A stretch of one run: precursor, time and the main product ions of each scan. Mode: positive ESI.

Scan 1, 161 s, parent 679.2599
#peak_mz	Relative
337.105	361
338.109	96
365.135	1000
366.140	295

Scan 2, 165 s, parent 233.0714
#peak_mz	Relative
76.954	270
105.031	1000
151.922	225
163.003	225
163.069	236
179.001	382
191.068	202
197.011	360
206.187	371
215.022	933
216.033	191
229.992	326

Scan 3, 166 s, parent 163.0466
#peak_mz	Relative
101.095	88
102.969	145
105.032	1000
105.056	128
138.989	101
145.946	106

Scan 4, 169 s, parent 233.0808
#peak_mz	Relative
98.977	49
101.062	40
105.034	139
117.001	28
125.095	25
131.973	35
160.988	28
163.079	52
179.000	49
190.116	32
192.012	34
199.065	46
209.065	50
214.078	50
215.021	55
216.027	62
230.019	50
233.077	1000

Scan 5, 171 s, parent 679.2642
#peak_mz	Relative
337.105	531
338.106	125
365.059	36
365.138	1000
366.138	186
367.137	55

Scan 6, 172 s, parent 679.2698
#peak_mz	Relative
337.104	485
338.110	141
339.114	30
365.137	1000
366.141	173
367.142	42

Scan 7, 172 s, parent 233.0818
#peak_mz	Relative
105.032	1000
145.012	289
154.942	289
165.043	233
169.993	344
180.000	244
181.049	222
191.952	189
197.013	256
205.964	211
209.065	533
215.027	967
218.072	400

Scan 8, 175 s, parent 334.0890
#peak_mz	Relative
105.026	63
106.035	38
149.059	1000
150.061	143
197.016	51
219.018	33
223.034	42
249.916	36
261.833	45
274.072	40
285.051	39
287.062	35

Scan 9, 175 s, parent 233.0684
#peak_mz	Relative
105.033	1000
135.007	225
154.999	252
173.014	207
178.999	243
191.036	153
191.993	171
197.011	910
198.007	252
200.103	198
209.057	370
213.023	388
215.014	153

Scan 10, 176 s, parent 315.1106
#peak_mz	Relative
105.033	111
149.059	1000
150.062	106

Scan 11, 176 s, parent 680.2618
#peak_mz	Relative
337.104	519
338.110	107
365.071	32
365.136	1000
366.137	197
367.146	55

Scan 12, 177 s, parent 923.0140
#peak_mz	Relative
247.930	129
249.918	61
250.914	66
259.956	63
321.927	175
324.924	55
337.111	102
341.939	88
453.941	74
543.950	56
565.963	216
566.943	67
675.984	61
677.976	387
678.955	67
789.989	575
790.991	58
923.013	1000

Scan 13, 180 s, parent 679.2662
#peak_mz	Relative
337.103	513
338.112	62
365.136	1000
366.139	225
367.140	74
368.153	33

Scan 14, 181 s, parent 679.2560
#peak_mz	Relative
337.106	454
338.112	135
365.080	33
365.135	1000
366.139	162
367.145	35

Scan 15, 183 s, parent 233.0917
#peak_mz	Relative
99.985	333
105.033	845
131.929	345
173.990	274
178.978	393
178.996	262
189.972	345
190.867	298
197.011	929
215.022	1000
217.103	345
218.065	274
218.140	500
227.085	262
228.018	274
228.908	286

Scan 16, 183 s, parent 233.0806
#peak_mz	Relative
79.055	41
82.073	45
83.087	39
105.033	145
160.992	33
162.070	35
163.070	41
188.038	43
197.010	29
198.020	38
209.036	39
209.062	111
211.203	46
215.025	88
218.064	119
220.083	38
230.778	32
233.078	1000

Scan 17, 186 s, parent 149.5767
#peak_mz	Relative
97.006	54
105.034	1000
106.040	56
108.914	49
122.023	70
131.928	87
142.889	60

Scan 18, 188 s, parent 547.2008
#peak_mz	Relative
196.041	36
233.076	117
235.086	39
337.015	38
337.104	1000
338.106	193
352.833	34
365.130	56
407.057	43
482.486	38
518.619	31
526.990	97

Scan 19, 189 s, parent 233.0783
#peak_mz	Relative
82.075	34
105.034	134
115.074	38
131.985	34
192.890	21
197.010	35
204.026	30
209.065	108
215.025	87
233.080	1000

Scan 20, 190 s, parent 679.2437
#peak_mz	Relative
337.106	470
338.109	50
365.137	1000
366.143	146
367.158	31

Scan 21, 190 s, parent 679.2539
#peak_mz	Relative
337.102	533
365.135	1000
366.140	221
367.141	35

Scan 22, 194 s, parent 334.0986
#peak_mz	Relative
105.033	77
149.060	1000
150.065	143
160.992	54
334.103	93

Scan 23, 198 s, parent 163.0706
#peak_mz	Relative
83.059	146
104.932	225
105.033	1000
117.981	75
122.014	131
140.030	188
143.993	89
145.017	160
145.062	99

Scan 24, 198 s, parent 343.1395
#peak_mz	Relative
105.034	225
133.984	30
138.980	33
146.866	30
149.059	68
163.076	1000
164.078	158
283.031	44
284.993	45

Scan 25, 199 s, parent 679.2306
#peak_mz	Relative
337.104	703
338.104	78
365.138	1000
366.136	154
367.145	64

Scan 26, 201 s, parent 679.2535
#peak_mz	Relative
337.105	538
338.107	256
365.136	1000
366.134	251

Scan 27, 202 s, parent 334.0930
#peak_mz	Relative
105.035	61
149.060	1000
150.064	161
197.013	31
267.054	34

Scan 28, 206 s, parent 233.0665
#peak_mz	Relative
95.084	343
105.031	597
170.873	373
171.846	343
178.998	254
197.015	522
203.095	314
210.931	478
215.020	1000
216.024	373
217.026	343
218.077	358

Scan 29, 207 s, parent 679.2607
#peak_mz	Relative
337.104	494
338.105	149
365.136	1000
366.139	293
367.139	65

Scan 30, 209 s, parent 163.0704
#peak_mz	Relative
83.085	97
99.033	88
105.003	50
105.033	1000
106.036	97
117.977	56
137.056	91
143.016	72
149.067	100
151.023	69

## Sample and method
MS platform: maXis
Study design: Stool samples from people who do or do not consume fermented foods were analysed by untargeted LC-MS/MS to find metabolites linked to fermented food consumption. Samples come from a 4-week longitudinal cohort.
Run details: run type: blank
Project: Danone fermentation study
MassIVE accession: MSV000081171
